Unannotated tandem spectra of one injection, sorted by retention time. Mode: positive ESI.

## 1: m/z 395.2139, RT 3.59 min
395.214: 100; 393.237: 8; 393.197: 22; 379.228: 5; 376.215: 4; 337.166: 5; 291.096: 6; 263.089: 6; 233.121: 6; 209.123: 5; 207.064: 5; 197.051: 13; 196.078: 5; 178.064: 7; 167.076: 10; 159.089: 5; 156.110: 5; 153.094: 4; 153.059: 5; 151.044: 27; 149.101: 4; 149.063: 5; 147.122: 5; 137.099: 5; 131.051: 4; 125.063: 5; 107.053: 7

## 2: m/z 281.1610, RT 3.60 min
225.049: 4; 207.038: 5; 187.117: 15; 177.011: 4; 161.100: 12; 159.084: 5; 159.001: 4; 148.087: 4; 147.084: 40; 146.076: 4; 145.069: 10; 134.071: 6; 133.068: 66; 121.068: 7; 108.055: 8; 107.052: 100; 105.073: 7; 98.978: 7

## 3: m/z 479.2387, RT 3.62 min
281.161: 15; 188.120: 3; 187.117: 30; 173.064: 5; 161.100: 8; 149.064: 6; 147.084: 16; 145.069: 6; 133.068: 28; 131.053: 4; 121.067: 4; 108.055: 7; 107.052: 100

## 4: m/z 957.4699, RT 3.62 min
318.186: 5; 317.182: 22; 300.176: 6; 299.171: 33; 282.164: 21; 281.161: 100; 188.119: 5; 187.117: 40; 161.100: 7; 147.083: 9; 133.068: 17; 108.055: 6; 107.052: 80

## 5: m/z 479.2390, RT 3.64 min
477.255: 6; 299.170: 3; 297.155: 4; 282.163: 5; 281.159: 20; 279.146: 8; 269.108: 4; 267.163: 13; 267.126: 3; 233.083: 7; 225.154: 3; 188.118: 5; 187.116: 40; 185.101: 3; 181.056: 4; 175.080: 3; 173.101: 4; 173.064: 5; 161.100: 9; 157.070: 4; 149.064: 6; 147.085: 19; 145.067: 6; 134.071: 4; 133.068: 29; 121.067: 3; 108.055: 8; 107.052: 100

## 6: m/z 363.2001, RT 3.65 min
363.200: 100; 361.220: 8; 361.169: 4; 361.140: 6; 349.211: 5; 347.196: 7; 346.196: 11; 345.187: 41; 317.193: 4; 247.108: 5; 233.096: 12; 209.124: 5; 181.055: 22; 172.138: 5; 168.076: 5; 167.075: 19; 163.081: 12; 151.041: 4; 149.098: 5; 137.097: 5; 125.099: 6; 119.089: 6; 109.068: 5; 107.090: 4; 105.036: 12; 99.047: 5; 95.088: 4; 95.053: 7

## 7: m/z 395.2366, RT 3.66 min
393.236: 27; 393.197: 37; 379.223: 10; 375.197: 9; 285.110: 8; 265.083: 10; 263.138: 8; 233.084: 8; 221.146: 9; 204.106: 12; 204.046: 9; 177.118: 50; 173.137: 9; 163.079: 12; 161.070: 10; 153.094: 13; 149.063: 9; 144.080: 8; 134.092: 9; 133.090: 100; 127.078: 8; 125.102: 11; 125.060: 9; 124.088: 16; 107.073: 12; 107.051: 12; 89.062: 78; 87.047: 11

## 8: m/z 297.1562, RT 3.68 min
215.029: 18; 197.018: 12; 179.007: 6; 135.084: 10; 134.072: 7; 133.068: 100; 123.083: 4; 109.068: 3; 107.089: 4; 107.052: 59; 105.073: 18; 105.035: 5; 95.051: 3; 91.056: 3

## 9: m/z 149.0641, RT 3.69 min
149.064: 18; 106.041: 10; 105.038: 100; 95.052: 34; 77.041: 24

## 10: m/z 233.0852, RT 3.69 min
233.085: 85; 219.022: 33; 217.031: 10; 216.031: 42; 215.029: 100; 201.012: 10; 199.021: 7; 198.021: 13; 197.018: 60; 182.999: 8; 181.041: 6; 181.008: 6; 180.009: 12; 179.007: 38; 164.036: 7; 163.032: 11; 161.999: 6; 160.996: 16; 149.064: 6; 145.018: 5; 117.002: 7; 106.047: 21; 105.036: 72; 100.994: 5; 96.055: 5; 95.051: 20; 77.042: 14

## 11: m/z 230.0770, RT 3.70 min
216.032: 4; 215.029: 61; 197.018: 40; 179.007: 21; 163.032: 5; 160.996: 11; 150.068: 7; 149.064: 68; 106.040: 9; 105.037: 100; 95.052: 11; 77.041: 6

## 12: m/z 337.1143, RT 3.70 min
286.076: 7; 285.073: 55; 268.065: 5; 267.061: 34; 249.051: 6; 233.040: 5; 231.080: 6; 230.077: 100; 225.071: 11; 216.032: 6; 215.029: 66; 207.060: 16; 197.018: 40; 181.043: 16; 179.007: 22; 163.033: 21; 160.996: 8; 149.064: 19; 145.021: 8; 106.039: 8; 105.037: 86; 95.052: 4

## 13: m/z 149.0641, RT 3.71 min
149.064: 16; 106.041: 9; 105.038: 100; 95.052: 34; 77.041: 25

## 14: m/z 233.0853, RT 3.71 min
233.086: 78; 220.025: 7; 219.022: 21; 217.029: 13; 216.032: 42; 215.029: 100; 201.006: 5; 198.024: 49; 197.018: 92; 184.009: 6; 182.999: 7; 181.042: 5; 180.008: 20; 179.007: 44; 163.032: 6; 162.001: 12; 160.995: 10; 149.065: 16; 119.007: 8; 117.005: 13; 106.039: 28; 105.037: 72; 100.995: 6; 95.048: 9; 77.042: 12

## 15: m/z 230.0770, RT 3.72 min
216.033: 4; 215.029: 50; 197.018: 33; 179.007: 19; 163.032: 4; 160.996: 9; 150.067: 8; 149.064: 58; 106.040: 7; 105.037: 100; 95.052: 7; 77.041: 7

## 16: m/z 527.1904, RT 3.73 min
325.101: 6; 199.066: 5; 185.086: 23; 182.058: 11; 181.055: 100; 155.075: 4; 153.059: 9

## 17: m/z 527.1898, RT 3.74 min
325.101: 6; 199.066: 5; 185.086: 23; 182.058: 10; 181.055: 100; 155.074: 4; 154.066: 3; 153.059: 10

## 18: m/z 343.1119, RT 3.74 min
283.034: 4; 182.057: 8; 181.054: 100; 163.080: 35; 155.074: 7; 153.059: 7; 149.064: 4; 140.051: 17; 137.065: 10; 131.054: 11; 107.052: 10; 105.037: 35; 95.051: 4; 85.031: 4

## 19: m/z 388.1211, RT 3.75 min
285.074: 25; 283.092: 4; 282.092: 10; 273.036: 5; 268.063: 5; 267.062: 20; 258.115: 4; 247.139: 5; 247.091: 4; 233.041: 4; 216.034: 5; 215.029: 44; 197.018: 24; 185.088: 8; 182.059: 6; 181.054: 100; 179.009: 13; 171.068: 6; 167.075: 5; 163.034: 6; 160.998: 4; 153.058: 12; 149.064: 12; 137.063: 5; 135.085: 6; 125.064: 4; 105.036: 22; 95.053: 6

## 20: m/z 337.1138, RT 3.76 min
337.115: 84; 335.197: 41; 335.156: 18; 321.226: 46; 319.196: 12; 285.074: 38; 267.063: 37; 230.076: 69; 225.071: 20; 215.029: 84; 211.154: 11; 207.062: 16; 197.017: 46; 181.048: 10; 179.004: 35; 176.075: 9; 167.083: 10; 163.116: 11; 163.034: 16; 157.108: 9; 153.095: 12; 149.064: 25; 141.099: 11; 135.085: 16; 133.105: 12; 121.104: 8; 105.037: 100; 98.978: 15

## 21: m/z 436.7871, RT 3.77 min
435.245: 60; 434.237: 9; 419.251: 11; 285.077: 9; 283.033: 28; 265.024: 10; 247.092: 12; 245.077: 12; 239.006: 13; 235.087: 9; 234.090: 26; 233.085: 58; 231.105: 21; 225.151: 14; 215.027: 10; 212.990: 10; 181.055: 44; 177.116: 45; 151.044: 11; 149.061: 11; 134.092: 13; 133.090: 97; 124.086: 21; 107.073: 9; 105.036: 14; 102.070: 20; 89.062: 100; 73.031: 24

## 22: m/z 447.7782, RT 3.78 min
445.247: 23; 425.736: 15; 425.229: 17; 289.109: 16; 277.100: 16; 262.131: 20; 251.085: 27; 247.090: 23; 240.119: 22; 237.117: 16; 235.136: 19; 235.092: 44; 234.088: 46; 233.085: 100; 218.108: 26; 191.112: 16; 181.052: 26; 177.120: 43; 167.075: 14; 166.098: 14; 149.063: 31; 146.100: 18; 144.082: 29; 135.083: 15; 133.090: 70; 105.037: 14; 89.063: 79; 87.047: 25

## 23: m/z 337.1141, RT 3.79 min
337.114: 100; 335.192: 58; 335.157: 25; 321.224: 18; 320.215: 9; 318.219: 10; 317.077: 13; 301.104: 16; 299.065: 13; 285.068: 23; 271.070: 13; 267.059: 19; 233.077: 10; 231.106: 12; 230.077: 22; 215.029: 56; 197.017: 35; 181.055: 15; 163.033: 10; 161.066: 10; 149.064: 11; 135.083: 10; 125.061: 13; 123.083: 17; 111.086: 9; 107.052: 10; 105.074: 11; 105.036: 40

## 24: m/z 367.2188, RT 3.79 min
367.219: 100; 365.203: 34; 365.149: 9; 365.102: 2; 350.208: 4; 349.208: 25; 331.197: 2; 309.176: 4; 301.106: 2; 293.143: 5; 265.149: 4; 252.138: 3; 251.133: 35; 249.153: 2; 247.096: 4; 233.126: 2; 181.051: 2; 167.074: 3; 165.096: 2; 153.098: 2; 149.100: 2; 149.062: 2; 145.105: 2; 125.064: 2; 123.084: 2; 109.066: 2; 105.072: 2; 105.036: 5

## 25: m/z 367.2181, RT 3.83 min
367.218: 100; 365.202: 25; 365.150: 11; 350.212: 4; 349.210: 25; 347.192: 3; 331.199: 2; 309.178: 6; 293.142: 10; 291.168: 6; 265.147: 5; 252.136: 9; 251.132: 58; 249.151: 3; 247.091: 4; 233.121: 6; 215.092: 2; 215.029: 6; 197.017: 5; 187.080: 4; 167.075: 11; 165.094: 3; 149.101: 3; 149.066: 3; 147.121: 3; 135.084: 5; 123.084: 3; 99.047: 4

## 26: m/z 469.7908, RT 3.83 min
468.274: 23; 468.238: 16; 467.273: 100; 467.239: 39; 451.258: 8; 449.257: 10; 447.249: 11; 301.107: 7; 277.109: 7; 263.132: 8; 263.089: 9; 262.134: 8; 261.114: 17; 257.080: 8; 251.089: 8; 240.117: 7; 233.072: 7; 221.142: 7; 181.052: 10; 177.118: 32; 167.110: 7; 167.075: 10; 153.094: 8; 149.064: 12; 144.081: 17; 133.091: 54; 131.089: 7; 89.063: 36

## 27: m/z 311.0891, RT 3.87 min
311.089: 18; 245.110: 11; 230.086: 4; 218.029: 8; 173.063: 8; 157.084: 7; 156.081: 100; 156.016: 42; 155.073: 8; 154.066: 11; 141.057: 4; 127.054: 4; 125.062: 3; 110.063: 3; 108.047: 39; 92.052: 23

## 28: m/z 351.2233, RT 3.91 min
351.224: 100; 349.207: 7; 349.174: 6; 335.234: 2; 335.199: 1; 334.218: 3; 333.213: 11; 333.141: 1; 332.230: 5; 307.205: 1; 277.111: 3; 263.172: 1; 251.133: 4; 251.091: 1; 235.101: 11; 227.087: 1; 215.030: 1; 209.075: 3; 207.139: 1; 207.060: 1; 191.066: 1; 181.046: 1; 167.071: 2; 165.096: 1; 149.065: 1; 119.089: 2; 109.069: 1; 105.073: 1

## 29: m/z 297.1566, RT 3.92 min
295.198: 15; 295.159: 100; 247.092: 7; 215.028: 62; 211.080: 24; 197.019: 45; 183.152: 13; 179.007: 28; 160.994: 13; 157.106: 7; 149.137: 12; 137.102: 9; 135.121: 7; 135.086: 10; 133.106: 8; 133.070: 12; 123.085: 8; 119.088: 8; 111.046: 9; 109.104: 8; 109.067: 14; 107.088: 14; 107.052: 70; 105.073: 13; 105.036: 13; 97.065: 7; 95.089: 11; 95.051: 9

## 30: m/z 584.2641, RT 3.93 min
581.383: 4; 337.112: 3; 323.157: 4; 287.104: 5; 286.099: 26; 270.095: 3; 269.093: 15; 268.089: 100; 267.164: 10; 250.078: 18; 232.065: 6; 226.075: 3; 187.117: 10; 184.079: 13; 181.054: 8; 133.068: 5; 125.044: 5; 124.042: 58; 109.030: 3; 108.055: 3; 107.052: 32; 106.031: 21

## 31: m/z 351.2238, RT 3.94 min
351.224: 100; 349.208: 19; 349.174: 11; 335.231: 2; 335.194: 2; 334.216: 2; 333.214: 8; 305.181: 2; 293.182: 2; 277.111: 2; 251.089: 2; 235.104: 4; 215.029: 2; 209.077: 2; 167.112: 2; 165.095: 2; 163.118: 1; 156.081: 2; 134.066: 2; 133.104: 2; 125.100: 2; 123.084: 3; 119.089: 2; 107.089: 3; 107.057: 1; 105.036: 3; 99.047: 2; 95.089: 2

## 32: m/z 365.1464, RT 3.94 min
365.146: 100; 363.194: 43; 349.208: 41; 347.192: 29; 347.158: 15; 307.157: 10; 299.094: 7; 291.162: 10; 285.069: 8; 277.103: 11; 251.131: 19; 251.087: 11; 233.076: 9; 217.150: 7; 215.031: 13; 207.059: 10; 196.090: 11; 174.078: 7; 167.075: 10; 165.098: 11; 163.080: 7; 161.101: 7; 161.071: 8; 149.100: 13; 147.084: 14; 145.109: 7; 107.090: 10; 93.073: 7

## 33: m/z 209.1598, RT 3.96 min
151.116: 3; 149.064: 49; 149.033: 3; 137.065: 3; 133.105: 4; 109.067: 3; 107.091: 3; 106.043: 8; 105.072: 6; 105.037: 100; 99.084: 4; 99.047: 7; 95.052: 11; 93.073: 5; 91.055: 5; 81.072: 4; 77.041: 4

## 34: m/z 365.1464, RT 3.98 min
365.148: 83; 363.223: 100; 363.191: 56; 350.211: 9; 349.208: 45; 347.194: 31; 321.172: 9; 317.098: 24; 303.163: 9; 277.101: 21; 273.112: 12; 259.094: 13; 251.137: 21; 249.157: 9; 249.117: 13; 241.082: 11; 197.016: 9; 167.075: 23; 165.093: 11; 161.098: 10; 151.080: 10; 149.066: 12; 135.083: 20; 131.088: 9; 125.099: 11; 123.084: 11; 105.037: 15; 95.053: 10

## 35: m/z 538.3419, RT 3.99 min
536.304: 14; 535.302: 32; 351.190: 8; 338.114: 9; 337.113: 34; 325.169: 14; 325.135: 11; 295.141: 7; 279.164: 8; 277.108: 8; 267.164: 10; 261.112: 10; 259.093: 10; 181.055: 13; 177.118: 34; 167.074: 7; 155.105: 11; 151.043: 10; 149.065: 12; 146.098: 13; 133.090: 100; 124.083: 27; 102.071: 30; 90.065: 12; 89.062: 88; 87.046: 13; 80.058: 11; 73.032: 17

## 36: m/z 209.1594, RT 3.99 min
149.064: 48; 149.028: 3; 107.087: 4; 106.040: 4; 105.037: 100; 95.052: 14; 93.073: 3; 77.041: 4

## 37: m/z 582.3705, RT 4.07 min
580.364: 15; 579.363: 19; 579.317: 21; 387.154: 8; 357.140: 10; 339.135: 10; 337.114: 33; 268.167: 11; 268.086: 23; 267.164: 72; 265.147: 10; 251.098: 8; 250.075: 9; 221.146: 9; 219.109: 11; 181.052: 12; 177.118: 36; 175.102: 10; 155.106: 10; 146.104: 13; 133.089: 100; 133.070: 13; 124.084: 28; 107.051: 15; 102.071: 18; 89.063: 59; 80.058: 16; 73.031: 8

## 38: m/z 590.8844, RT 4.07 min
589.325: 12; 365.147: 24; 349.191: 21; 337.113: 18; 317.127: 13; 309.166: 9; 307.179: 50; 283.177: 18; 279.165: 11; 277.152: 13; 267.161: 9; 221.145: 12; 189.135: 13; 187.117: 20; 181.054: 26; 177.119: 35; 166.097: 10; 163.079: 10; 155.100: 9; 147.085: 12; 144.081: 21; 133.090: 100; 133.054: 17; 131.052: 12; 124.087: 15; 107.053: 32; 102.070: 11; 89.062: 63

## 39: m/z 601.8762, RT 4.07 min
599.389: 15; 598.391: 11; 365.152: 22; 359.144: 14; 337.116: 24; 317.128: 16; 291.163: 14; 289.146: 14; 287.133: 14; 283.183: 18; 221.142: 11; 188.110: 16; 183.072: 11; 181.055: 44; 177.118: 72; 167.075: 15; 166.095: 21; 155.105: 12; 151.042: 11; 149.064: 12; 144.082: 50; 133.089: 100; 131.074: 13; 124.086: 16; 107.052: 16; 102.071: 29; 89.063: 65; 80.058: 13

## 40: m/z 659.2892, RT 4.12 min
349.209: 4; 349.174: 4; 343.115: 8; 325.101: 5; 199.068: 7; 187.119: 4; 182.059: 11; 181.055: 100; 155.074: 3; 107.052: 11

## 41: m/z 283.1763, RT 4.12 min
281.231: 66; 264.223: 21; 263.220: 100; 236.228: 4; 235.224: 20; 165.143: 8; 152.135: 12; 107.052: 18

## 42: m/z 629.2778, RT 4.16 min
626.365: 4; 405.200: 4; 313.101: 13; 295.089: 5; 281.164: 4; 187.117: 4; 181.054: 4; 169.055: 11; 152.046: 6; 151.044: 100; 133.090: 4; 133.069: 5; 107.052: 12

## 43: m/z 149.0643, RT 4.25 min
149.064: 21; 106.041: 15; 105.038: 100; 96.055: 3; 95.052: 34; 91.057: 5; 77.041: 25

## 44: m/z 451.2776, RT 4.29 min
451.278: 100; 449.261: 39; 448.250: 4; 433.267: 5; 433.232: 4; 431.221: 2; 393.233: 4; 377.213: 2; 335.192: 7; 335.155: 4; 309.183: 3; 251.132: 5; 246.144: 3; 245.145: 4; 233.086: 3; 227.137: 4; 209.085: 4; 191.111: 4; 189.119: 3; 167.074: 4; 165.095: 4; 153.095: 3; 151.079: 4; 139.080: 4; 125.098: 4; 123.084: 6; 123.048: 3; 107.090: 3

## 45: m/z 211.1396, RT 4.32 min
149.064: 58; 123.084: 3; 106.039: 8; 105.072: 6; 105.037: 100; 95.052: 12; 77.041: 7

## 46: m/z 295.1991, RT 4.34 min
295.199: 15; 293.181: 32; 277.233: 14; 237.099: 22; 224.100: 19; 223.087: 25; 215.029: 16; 209.123: 43; 191.113: 30; 181.126: 23; 163.115: 30; 149.101: 22; 147.121: 19; 145.105: 23; 133.107: 13; 131.089: 14; 127.116: 32; 125.064: 100; 123.084: 18; 121.106: 20; 121.069: 16; 119.089: 18; 107.089: 21; 105.074: 15; 99.085: 17; 97.068: 24; 95.087: 29; 93.074: 18

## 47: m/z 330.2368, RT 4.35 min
295.199: 4; 277.189: 4; 209.124: 36; 191.114: 7; 181.127: 5; 163.117: 7; 150.067: 6; 149.100: 3; 149.064: 100; 147.121: 3; 127.116: 7; 125.064: 13; 121.105: 3; 107.089: 4; 105.036: 24; 95.088: 4

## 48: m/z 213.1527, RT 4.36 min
150.067: 6; 149.064: 45; 135.121: 9; 121.104: 3; 107.087: 3; 106.039: 8; 105.071: 3; 105.037: 100; 95.052: 19; 77.041: 5

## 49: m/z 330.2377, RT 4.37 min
209.124: 11; 191.113: 4; 150.067: 5; 149.064: 100; 125.064: 5; 105.037: 22

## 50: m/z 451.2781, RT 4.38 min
451.279: 100; 449.264: 60; 448.292: 4; 448.251: 4; 433.269: 6; 432.251: 4; 431.248: 7; 393.230: 5; 335.194: 8; 333.176: 5; 249.158: 4; 233.081: 4; 227.134: 4; 225.114: 3; 213.119: 7; 189.120: 4; 175.102: 5; 173.121: 4; 171.112: 4; 161.104: 3; 157.089: 5; 155.110: 4; 153.095: 4; 139.079: 4; 133.107: 4; 125.099: 4; 111.084: 4; 99.048: 3

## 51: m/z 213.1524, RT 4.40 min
150.068: 9; 149.064: 62; 135.119: 9; 133.105: 4; 119.090: 4; 109.105: 4; 106.040: 14; 105.074: 7; 105.037: 100; 95.052: 15; 93.074: 3; 91.057: 5; 85.067: 3; 79.055: 4; 77.040: 9

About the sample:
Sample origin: Homo sapiens
Acquired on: maXis
Preparation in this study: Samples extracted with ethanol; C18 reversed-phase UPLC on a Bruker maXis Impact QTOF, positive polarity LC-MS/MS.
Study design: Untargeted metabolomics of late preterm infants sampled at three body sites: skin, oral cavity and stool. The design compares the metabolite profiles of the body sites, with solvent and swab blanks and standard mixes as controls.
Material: oral cavity swab
Clinical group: healthy late preterm infant
Method: C18 RP-UPLC maXis Impact positive mode
